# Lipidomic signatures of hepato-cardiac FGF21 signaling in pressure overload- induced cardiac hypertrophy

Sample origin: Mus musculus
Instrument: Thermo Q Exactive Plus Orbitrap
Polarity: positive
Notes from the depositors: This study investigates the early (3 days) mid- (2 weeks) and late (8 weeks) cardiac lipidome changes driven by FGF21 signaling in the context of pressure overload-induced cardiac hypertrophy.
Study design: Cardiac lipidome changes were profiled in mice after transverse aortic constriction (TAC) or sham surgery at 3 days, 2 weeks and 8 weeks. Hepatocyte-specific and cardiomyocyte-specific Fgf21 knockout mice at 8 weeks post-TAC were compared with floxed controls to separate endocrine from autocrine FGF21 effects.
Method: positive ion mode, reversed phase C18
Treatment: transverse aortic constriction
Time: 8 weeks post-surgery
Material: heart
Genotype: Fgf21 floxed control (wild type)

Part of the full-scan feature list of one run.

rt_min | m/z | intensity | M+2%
7.67 | 166.0628 | 6.2e5 | -
7.70 | 208.7712 | 8.3e5 | -
7.70 | 364.2609 | 4.5e5 | -
7.81 | 1484.1055 | 1.1e6 | -
7.81 | 865.6435 | 5.1e5 | -
7.81 | 780.5915 | 4.4e5 | -
7.84 | 788.7615 | 7.9e5 | -
7.87 | 756.5513 | 1.1e6 | -
7.87 | 253.2271 | 5.4e5 | -
7.87 | 304.2381 | 3.3e5 | -
7.90 | 806.6066 | 1.3e6 | -
7.90 | 224.1837 | 4.4e5 | -
7.90 | 277.1545 | 4.0e5 | -
7.94 | 250.1549 | 4.9e5 | -
7.94 | 185.2012 | 4.8e5 | -
7.94 | 283.2126 | 4.7e5 | -
7.94 | 170.1652 | 4.7e5 | -
7.94 | 261.2153 | 4.5e5 | -
7.94 | 154.1420 | 4.3e5 | -
7.94 | 268.1653 | 3.9e5 | -
7.94 | 209.1841 | 3.7e5 | -
7.94 | 293.1857 | 3.5e5 | -
7.97 | 242.2113 | 5.9e5 | -
7.97 | 283.1650 | 5.7e5 | -
7.97 | 178.1591 | 5.5e5 | -
7.97 | 228.1786 | 4.7e5 | -
7.97 | 265.1545 | 4.6e5 | -
7.97 | 176.0707 | 4.0e5 | -
7.97 | 262.1993 | 3.8e5 | -
7.97 | 303.2541 | 3.7e5 | -
7.97 | 223.1552 | 3.4e5 | -
7.97 | 275.1864 | 3.3e5 | -
8.00 | 251.2116 | 4.6e5 | -
8.00 | 261.2423 | 4.4e5 | -
8.00 | 249.1790 | 3.5e5 | -
8.03 | 822.6009 | 1.3e6 | -
8.03 | 798.5435 | 5.0e5 | -
8.06 | 987.7492 | 5.6e5 | -
8.06 | 818.6396 | 5.6e5 | -
8.06 | 981.7393 | 5.1e5 | -
8.06 | 238.1072 | 4.5e5 | -
8.10 | 706.5765 | 5.9e5 | -
8.10 | 1012.7439 | 4.7e5 | -
8.13 | 274.2276 | 4.8e5 | -
8.13 | 251.1389 | 4.2e5 | -
8.13 | 216.1496 | 3.6e5 | -
8.13 | 243.1855 | 3.1e5 | -
8.16 | 702.6227 | 5.0e5 | -
8.20 | 768.5537 | 1.2e6 | -
8.20 | 538.5197 | 9.2e5 | -
8.20 | 820.6206 | 7.4e5 | -
8.23 | 814.5351 | 7.7e5 | -
8.26 | 795.6083 | 7.2e5 | -
8.26 | 778.5766 | 6.9e5 | -
8.26 | 806.6077 | 5.4e5 | -
8.26 | 685.6244 | 5.1e5 | -
8.26 | 226.1202 | 4.7e5 | -
8.29 | 759.5753 | 6.2e5 | -
8.29 | 310.3102 | 5.5e5 | -
8.29 | 771.6111 | 5.5e5 | -
8.29 | 919.6533 | 4.4e5 | -
8.29 | 868.6534 | 4.1e5 | -
8.32 | 920.6576 | 4.4e5 | -
8.42 | 809.6554 | 9.3e5 | -
8.42 | 702.5446 | 6.8e5 | -
8.46 | 738.5447 | 1.2e6 | -
8.46 | 832.5842 | 7.1e5 | -
8.46 | 170.1653 | 4.9e5 | -
8.46 | 269.1760 | 4.3e5 | -
8.46 | 705.5198 | 3.9e5 | -
8.46 | 283.2016 | 3.9e5 | -
8.49 | 302.2227 | 4.8e5 | -
8.49 | 238.1074 | 4.7e5 | -
8.52 | 281.2223 | 4.8e5 | -
8.52 | 183.1574 | 4.2e5 | -
8.52 | 255.1815 | 4.0e5 | -
8.55 | 764.5606 | 1.1e6 | -
8.55 | 245.1941 | 5.8e5 | -
8.55 | 154.1421 | 5.0e5 | -
8.55 | 285.3343 | 4.7e5 | -
8.55 | 244.2020 | 4.5e5 | -
8.55 | 162.1027 | 4.2e5 | -
8.55 | 208.1527 | 4.1e5 | -
8.58 | 307.2016 | 4.1e5 | -
8.58 | 293.2446 | 3.9e5 | -
8.61 | 727.5473 | 6.9e5 | -
8.61 | 222.1680 | 6.4e5 | -
8.65 | 749.5899 | 8.7e5 | -
8.65 | 1013.7654 | 5.5e5 | -
8.65 | 218.1542 | 4.2e5 | -
8.68 | 1007.7553 | 4.8e5 | -
8.71 | 844.6559 | 4.6e5 | -
8.74 | 162.1120 | 5.6e5 | -
8.74 | 170.1371 | 3.9e5 | -
8.74 | 178.0864 | 3.9e5 | -
8.78 | 190.1593 | 7.6e5 | -
8.81 | 680.4811 | 8.4e5 | -
8.81 | 249.1791 | 4.9e5 | -
8.84 | 187.1232 | 5.5e5 | -
8.87 | 782.5698 | 6.7e5 | -
8.87 | 163.0867 | 4.2e5 | -
8.90 | 341.3051 | 9.1e5 | -
8.90 | 275.1866 | 4.9e5 | -
8.90 | 321.2537 | 4.6e5 | -
8.93 | 983.8765 | 8.6e5 | -
8.93 | 638.6094 | 6.5e5 | -
8.97 | 256.1909 | 4.7e5 | -
9.00 | 909.6710 | 1.2e6 | -
9.00 | 290.1863 | 5.4e5 | -
9.03 | 253.2273 | 5.2e5 | -
9.03 | 320.2446 | 4.9e5 | -
9.03 | 331.2493 | 4.2e5 | -
9.06 | 796.6231 | 9.1e5 | -
9.06 | 271.1652 | 5.8e5 | -
9.06 | 161.1155 | 5.4e5 | -
9.06 | 183.1212 | 4.9e5 | -
9.10 | 222.1678 | 7.9e5 | -
9.10 | 220.1527 | 5.3e5 | -
9.10 | 319.2493 | 5.1e5 | -
9.10 | 396.3322 | 5.0e5 | -
9.10 | 197.2015 | 4.6e5 | -
9.10 | 307.2016 | 4.3e5 | -
9.13 | 266.1387 | 5.7e5 | -
9.13 | 157.1700 | 5.1e5 | -
9.13 | 291.2066 | 5.0e5 | -
9.16 | 243.1857 | 4.7e5 | -
9.19 | 218.1542 | 5.8e5 | -
9.19 | 238.1074 | 4.9e5 | -
9.19 | 213.1680 | 4.9e5 | -
9.22 | 766.5368 | 9.7e5 | -
9.22 | 269.1760 | 4.8e5 | -
9.28 | 262.1994 | 4.4e5 | -
9.35 | 508.2829 | 9.6e5 | -
9.35 | 526.2935 | 7.4e5 | -
9.35 | 293.2448 | 4.9e5 | -
9.38 | 208.1527 | 5.1e5 | -
9.41 | 782.5704 | 1.2e6 | -
9.41 | 162.1125 | 5.3e5 | -
9.41 | 241.1658 | 4.9e5 | -
9.47 | 921.6709 | 7.2e5 | -
9.47 | 162.1119 | 5.2e5 | -
9.50 | 281.2223 | 5.2e5 | -
9.53 | 178.0865 | 5.2e5 | -
9.53 | 307.2129 | 4.7e5 | -
9.57 | 275.1866 | 4.9e5 | -
9.63 | 171.1130 | 5.5e5 | -
9.63 | 163.0868 | 4.8e5 | -
9.63 | 238.1074 | 4.6e5 | -
9.66 | 252.1819 | 5.9e5 | -
9.66 | 200.1838 | 5.1e5 | -
9.66 | 265.2101 | 4.8e5 | -
9.66 | 285.1809 | 4.5e5 | -
9.72 | 202.1188 | 5.1e5 | -
9.72 | 321.2536 | 5.0e5 | -
9.75 | 162.1120 | 5.9e5 | -
9.78 | 782.5705 | 1.2e6 | -
9.78 | 754.5761 | 6.8e5 | -
9.78 | 557.3991 | 5.2e5 | -
9.78 | 254.1499 | 4.8e5 | -
9.82 | 291.2542 | 6.5e5 | -
9.82 | 212.1476 | 4.7e5 | -
9.85 | 269.1761 | 5.4e5 | -
9.88 | 796.6225 | 1.2e6 | -
9.88 | 771.6101 | 6.8e5 | -
9.88 | 253.2102 | 4.6e5 | -
9.88 | 307.2491 | 4.5e5 | -
9.88 | 159.1129 | 4.2e5 | -
9.91 | 909.6704 | 1.3e6 | -
9.91 | 816.5524 | 1.1e6 | -
9.91 | 180.1133 | 5.7e5 | -
9.91 | 213.1235 | 5.7e5 | -
9.91 | 223.1554 | 5.2e5 | -
9.91 | 293.1971 | 5.1e5 | -
9.91 | 293.1858 | 4.6e5 | -
9.94 | 253.2216 | 6.4e5 | -
9.94 | 261.2424 | 5.3e5 | -
9.94 | 778.5551 | 4.9e5 | -
9.98 | 283.2379 | 4.7e5 | -
10.00 | 320.2808 | 5.0e5 | -
10.00 | 178.0864 | 4.5e5 | -
10.03 | 822.6382 | 4.8e5 | -
10.16 | 241.1659 | 4.8e5 | -
10.20 | 178.1076 | 4.6e5 | -
10.23 | 201.1388 | 6.3e5 | -
10.23 | 758.5708 | 5.4e5 | -
10.23 | 293.1971 | 4.9e5 | -
10.23 | 268.2382 | 4.8e5 | -
10.23 | 304.2019 | 4.7e5 | -
10.26 | 800.5576 | 6.2e5 | -
10.26 | 309.2172 | 5.7e5 | -
10.26 | 253.2103 | 5.3e5 | -
10.26 | 243.1857 | 5.2e5 | -
10.26 | 267.2291 | 4.7e5 | -
10.29 | 790.5755 | 7.7e5 | -
10.29 | 202.1803 | 4.8e5 | -
10.32 | 187.1232 | 4.8e5 | -
10.32 | 661.4935 | 4.6e5 | -
10.32 | 265.1659 | 4.5e5 | -
10.32 | 256.1908 | 4.3e5 | -
10.35 | 282.2175 | 5.2e5 | -
10.35 | 705.5197 | 4.7e5 | -
10.35 | 265.2101 | 4.3e5 | -
10.38 | 212.1476 | 4.1e5 | -
10.41 | 784.5810 | 6.9e5 | -
10.44 | 162.1119 | 6.6e5 | -
10.44 | 157.0973 | 4.7e5 | -
10.48 | 171.1130 | 4.4e5 | -
10.51 | 245.1941 | 5.1e5 | -
10.51 | 163.0868 | 4.5e5 | -
10.51 | 269.1760 | 3.8e5 | -
10.54 | 253.2386 | 6.5e5 | -
10.54 | 224.1869 | 4.5e5 | -
10.54 | 230.1863 | 4.2e5 | -
10.57 | 843.6597 | 9.1e5 | -
10.57 | 185.2013 | 6.1e5 | -
10.63 | 850.6335 | 6.0e5 | -
10.63 | 846.6707 | 5.0e5 | -
10.63 | 826.6334 | 4.7e5 | -
10.66 | 660.5568 | 7.2e5 | -
10.66 | 293.2446 | 4.9e5 | -
10.76 | 661.4934 | 4.0e5 | -
10.79 | 826.5728 | 4.7e5 | -
10.79 | 331.2491 | 4.6e5 | -
10.79 | 159.1129 | 4.3e5 | -
10.85 | 617.4672 | 4.4e5 | -
10.91 | 178.0864 | 5.2e5 | -
10.91 | 265.2101 | 4.4e5 | -
10.91 | 180.1578 | 3.9e5 | -
10.95 | 162.1120 | 6.4e5 | -
10.95 | 223.1554 | 4.4e5 | -
10.95 | 193.0973 | 4.3e5 | -
10.98 | 285.3344 | 5.6e5 | -
10.98 | 256.1908 | 5.0e5 | -
10.98 | 263.1946 | 4.3e5 | -
10.98 | 283.2379 | 4.1e5 | -
11.01 | 295.2604 | 4.0e5 | -
11.01 | 159.1211 | 3.9e5 | -
11.04 | 864.6487 | 6.5e5 | -
11.04 | 307.2015 | 5.0e5 | -
11.04 | 188.1647 | 4.2e5 | -
11.04 | 313.2121 | 4.0e5 | -
11.07 | 730.5756 | 1.2e6 | -
11.07 | 222.1678 | 8.8e5 | -
11.07 | 293.1971 | 5.0e5 | -
11.07 | 262.1550 | 4.1e5 | -
11.11 | 242.2056 | 6.6e5 | -
11.11 | 228.1497 | 5.1e5 | -
11.13 | 171.1130 | 5.3e5 | -
11.13 | 230.1863 | 4.7e5 | -
11.13 | 254.1498 | 4.5e5 | -
11.16 | 319.2606 | 4.8e5 | -
11.16 | 279.1815 | 4.3e5 | -
11.20 | 181.1701 | 8.8e5 | -
11.20 | 293.2446 | 4.9e5 | -
11.23 | 193.1611 | 4.5e5 | -
11.29 | 661.4936 | 5.1e5 | -
11.36 | 761.6544 | 9.6e5 | -
11.36 | 754.5756 | 6.0e5 | -
11.36 | 253.2103 | 5.0e5 | -
11.36 | 396.3322 | 4.9e5 | -
11.36 | 307.2128 | 4.8e5 | -
11.36 | 233.1286 | 4.8e5 | -
11.39 | 202.1188 | 5.5e5 | -
11.39 | 283.2380 | 4.8e5 | -
11.39 | 241.1659 | 4.6e5 | -
11.39 | 259.1653 | 4.4e5 | -
11.41 | 212.1476 | 5.1e5 | -
11.45 | 861.6704 | 9.8e5 | -
11.45 | 768.5526 | 8.5e5 | -
11.45 | 157.1700 | 6.3e5 | -
11.45 | 180.1578 | 3.8e5 | -
11.48 | 840.6495 | 5.2e5 | -
11.51 | 178.0865 | 4.7e5 | -
11.54 | 170.1371 | 5.2e5 | -
11.60 | 255.1815 | 6.6e5 | -
11.67 | 197.2015 | 5.9e5 | -
11.67 | 186.1279 | 4.2e5 | -
11.73 | 304.2020 | 5.0e5 | -
11.73 | 285.1808 | 5.0e5 | -
11.76 | 222.1678 | 7.9e5 | -
11.76 | 184.0736 | 6.9e5 | -
11.76 | 340.3938 | 4.7e5 | -
11.76 | 159.1129 | 4.7e5 | -
11.76 | 221.2014 | 4.3e5 | -
11.79 | 269.1761 | 6.0e5 | -
11.79 | 280.2211 | 4.2e5 | -
11.79 | 248.1870 | 4.2e5 | -
11.82 | 772.5863 | 8.3e5 | -
11.82 | 795.6361 | 7.8e5 | -
11.82 | 831.6962 | 7.7e5 | -
11.82 | 319.2606 | 4.1e5 | -
11.85 | 155.1545 | 5.8e5 | -
11.85 | 280.2383 | 4.4e5 | -
11.85 | 279.1815 | 4.1e5 | -
11.85 | 272.2121 | 4.1e5 | -
11.88 | 162.1119 | 6.6e5 | -
11.92 | 223.1555 | 6.1e5 | -
11.95 | 230.1864 | 4.4e5 | -
11.97 | 331.2492 | 4.9e5 | -
11.97 | 187.1079 | 4.3e5 | -
12.00 | 319.2492 | 5.7e5 | -
12.00 | 198.1967 | 4.2e5 | -
12.04 | 152.1265 | 4.3e5 | -
12.07 | 262.1550 | 5.4e5 | -
12.07 | 239.1583 | 5.1e5 | -
12.07 | 224.1869 | 5.0e5 | -
12.07 | 543.3835 | 4.5e5 | -
12.10 | 317.2336 | 5.1e5 | -
12.10 | 263.1947 | 4.9e5 | -
12.10 | 181.1449 | 4.5e5 | -
12.10 | 256.1656 | 3.7e5 | -
12.13 | 265.1659 | 4.5e5 | -
12.16 | 254.1499 | 4.6e5 | -
12.16 | 228.1497 | 4.4e5 | -
12.19 | 151.1120 | 3.9e5 | -
12.23 | 830.6069 | 1.2e6 | -
12.23 | 171.1130 | 5.0e5 | -
12.23 | 661.4934 | 4.5e5 | -
12.23 | 310.2238 | 4.4e5 | -
12.23 | 241.1659 | 4.3e5 | -
12.25 | 152.0708 | 4.0e5 | -
12.25 | 280.2382 | 3.9e5 | -
12.25 | 880.6213 | 3.9e5 | -
12.28 | 826.5733 | 1.3e6 | -
12.32 | 919.6912 | 5.0e5 | -
12.32 | 617.4673 | 4.4e5 | -
12.35 | 236.1867 | 8.7e5 | -
12.35 | 252.1819 | 4.9e5 | -
12.38 | 230.1864 | 4.7e5 | -
12.41 | 268.2382 | 4.8e5 | -
12.41 | 321.2536 | 4.6e5 | -
12.44 | 748.6224 | 7.1e5 | -
12.44 | 181.1449 | 4.1e5 | -
12.51 | 262.2027 | 4.1e5 | -
12.51 | 187.1079 | 4.1e5 | -
12.53 | 223.1554 | 5.1e5 | -
12.56 | 295.2604 | 4.0e5 | -
12.60 | 293.2446 | 5.1e5 | -
12.66 | 159.1130 | 4.8e5 | -
12.66 | 263.1947 | 4.7e5 | -
12.66 | 211.1555 | 4.4e5 | -
12.69 | 284.1968 | 4.8e5 | -
12.69 | 198.1967 | 4.5e5 | -
12.75 | 686.5729 | 8.5e5 | -
12.75 | 704.5597 | 5.7e5 | -
12.75 | 307.2128 | 4.7e5 | -
12.75 | 280.2211 | 3.9e5 | -
12.75 | 238.1799 | 3.8e5 | -
12.79 | 228.1344 | 5.1e5 | -
12.79 | 163.0868 | 4.7e5 | -
12.79 | 183.1687 | 4.1e5 | -
12.79 | 151.1120 | 4.0e5 | -
12.81 | 307.2492 | 5.5e5 | -
12.81 | 396.3322 | 4.6e5 | -
12.81 | 157.0973 | 4.3e5 | -
12.84 | 261.2424 | 5.1e5 | -
12.88 | 193.0974 | 4.2e5 | -
12.91 | 178.1076 | 5.2e5 | -
12.91 | 159.1211 | 4.6e5 | -
12.94 | 280.2382 | 4.6e5 | -
12.94 | 310.2124 | 4.5e5 | -
12.94 | 335.2441 | 4.3e5 | -
13.03 | 543.3835 | 7.2e5 | -
13.03 | 279.1816 | 4.5e5 | -
13.07 | 705.5198 | 8.5e5 | -
13.07 | 188.1646 | 5.8e5 | -
13.07 | 760.5861 | 5.6e5 | -
13.07 | 245.1941 | 5.3e5 | -
13.07 | 236.2121 | 5.2e5 | -
13.09 | 793.5725 | 7.1e5 | -
13.09 | 482.4054 | 6.0e5 | -
13.09 | 285.1808 | 5.4e5 | -
13.12 | 162.1123 | 8.3e5 | -
13.12 | 573.4409 | 7.2e5 | -
13.12 | 590.4269 | 6.4e5 | -
13.12 | 529.4148 | 5.5e5 | -
13.15 | 313.2120 | 4.8e5 | -
13.19 | 666.6407 | 7.8e5 | -
13.22 | 340.3937 | 1.1e6 | -
13.22 | 801.7284 | 8.0e5 | -
13.22 | 388.3939 | 6.2e5 | -
13.22 | 256.1908 | 5.9e5 | -
13.22 | 1098.9768 | 5.7e5 | -
13.22 | 173.1076 | 5.7e5 | -
13.22 | 283.2379 | 5.4e5 | -
13.22 | 298.2124 | 5.2e5 | -
13.25 | 834.6014 | 6.8e5 | -
13.25 | 293.1971 | 6.0e5 | -
13.28 | 154.1421 | 6.5e5 | -
13.28 | 243.1857 | 5.8e5 | -
13.31 | 178.1592 | 7.1e5 | -
13.34 | 642.6302 | 8.4e5 | -
13.34 | 338.3417 | 6.8e5 | -
13.37 | 685.6250 | 9.5e5 | -
13.37 | 984.8794 | 7.4e5 | -
13.40 | 193.1612 | 6.0e5 | -
13.43 | 236.1866 | 1.1e6 | -
13.43 | 202.1803 | 7.0e5 | -
13.43 | 236.2121 | 5.5e5 | -
13.46 | 224.1868 | 6.3e5 | -
